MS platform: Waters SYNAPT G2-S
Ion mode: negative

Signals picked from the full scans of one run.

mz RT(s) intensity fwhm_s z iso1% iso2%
216.854 799 4.4e2 19 - - -
969.757 799 4.3e2 12 - - -
905.692 799 4.2e2 43 - - -
340.204 799 3.7e2 16 - - -
695.425 799 3.3e2 19 - - -
252.101 799 2.9e2 10 - - -
913.678 799 2.6e2 16 - - -
995.784 799 2.4e2 16 - - -
1015.744 801 5.5e2 29 - - -
973.718 801 4.8e2 16 - - -
801.494 801 4.4e2 27 - - -
990.734 801 4.2e2 40 - - -
307.195 801 3.8e2 77 - - -
808.627 801 3.2e2 19 - - -
993.771 801 2.9e2 16 - - -
1181.951 801 2.8e2 22 - - -
212.093 804 4.6e2 8 - - -
979.746 804 4.1e2 17 - - -
971.748 804 3.9e2 15 - - -
995.754 804 3.2e2 15 - - -
904.738 804 3.2e2 11 - - -
349.201 804 2.9e2 18 - - -
149.047 804 2.3e2 18 - - -
942.792 804 1.9e2 14 - - -
132.056 805 5.4e2 30 - - -
200.094 805 5.4e2 16 - - -
133.051 805 5.3e2 22 - - -
206.897 805 5.3e2 71 - - -
766.580 805 5.0e2 31 - - -
358.847 805 4.8e2 20 - - -
803.566 805 3.9e2 23 - - -
645.525 805 3.3e2 11 - - -
881.688 805 3.3e2 19 - - -
958.739 805 2.7e2 20 - - -
885.712 807 6.1e2 8 - - -
688.829 807 6.0e2 8 - - -
646.772 807 5.8e2 8 - - -
991.734 807 5.7e2 27 1 73 -
756.819 807 5.3e2 12 - - -
975.725 807 5.3e2 58 - - -
987.789 807 5.1e2 17 - - -
118.927 807 4.3e2 24 - - -
847.638 807 4.0e2 43 - - -
908.780 807 3.2e2 12 - - -
494.818 807 3.2e2 24 - - -
819.515 807 2.4e2 17 - - -
295.175 807 2.2e2 14 - - -
688.836 808 6.6e2 14 - - -
198.079 808 5.8e2 47 - - -
677.413 808 5.1e2 14 - - -
975.768 808 4.8e2 12 - - -
772.792 808 4.6e2 9 - - -
416.881 808 4.6e2 11 - - -
656.882 808 4.5e2 12 - - -
924.740 808 4.1e2 13 - - -
209.079 808 3.9e2 14 - - -
933.492 808 3.6e2 11 - - -
882.681 808 3.6e2 27 - - -
928.728 808 3.6e2 12 - - -
959.761 808 3.3e2 13 - - -
913.749 808 3.0e2 16 - - -
620.843 810 6.4e2 18 - - -
824.805 810 6.0e2 14 - - -
360.976 810 5.7e2 17 - - -
210.079 810 4.7e2 8 - - -
953.775 810 4.0e2 24 - - -
800.541 810 3.7e2 11 - - -
942.719 810 3.5e2 14 - - -
963.713 810 3.5e2 19 - - -
1016.759 810 3.3e2 17 - - -
817.567 810 3.1e2 17 - - -
568.834 810 2.9e2 8 - - -
1044.745 810 2.5e2 9 - - -
959.719 810 2.5e2 8 - - -
175.062 810 2.2e2 17 - - -
361.165 810 2.1e2 8 - - -
225.089 811 6.5e2 12 - - -
264.932 811 5.2e2 14 - - -
844.734 811 4.9e2 15 - - -
1190.962 811 4.3e2 15 - - -
159.066 811 4.3e2 32 - - -
918.717 811 4.1e2 17 1 61 -
740.847 811 3.8e2 11 - - -
1002.678 811 3.8e2 9 - - -
960.780 811 3.7e2 11 - - -
973.732 811 3.5e2 29 - - -
335.227 811 3.5e2 35 - - -
396.888 811 3.1e2 15 - - -
173.083 811 2.7e2 14 - - -
766.536 811 2.6e2 12 - - -
766.767 811 2.5e2 9 - - -
977.812 811 2.4e2 23 - - -
941.703 813 4.4e2 32 - - -
426.833 813 3.9e2 32 - - -
901.707 813 3.7e2 29 - - -
908.695 813 3.6e2 20 - - -
883.695 813 3.5e2 12 - - -
578.782 813 3.4e2 14 - - -
983.721 813 3.0e2 14 - - -
850.738 813 3.0e2 15 - - -
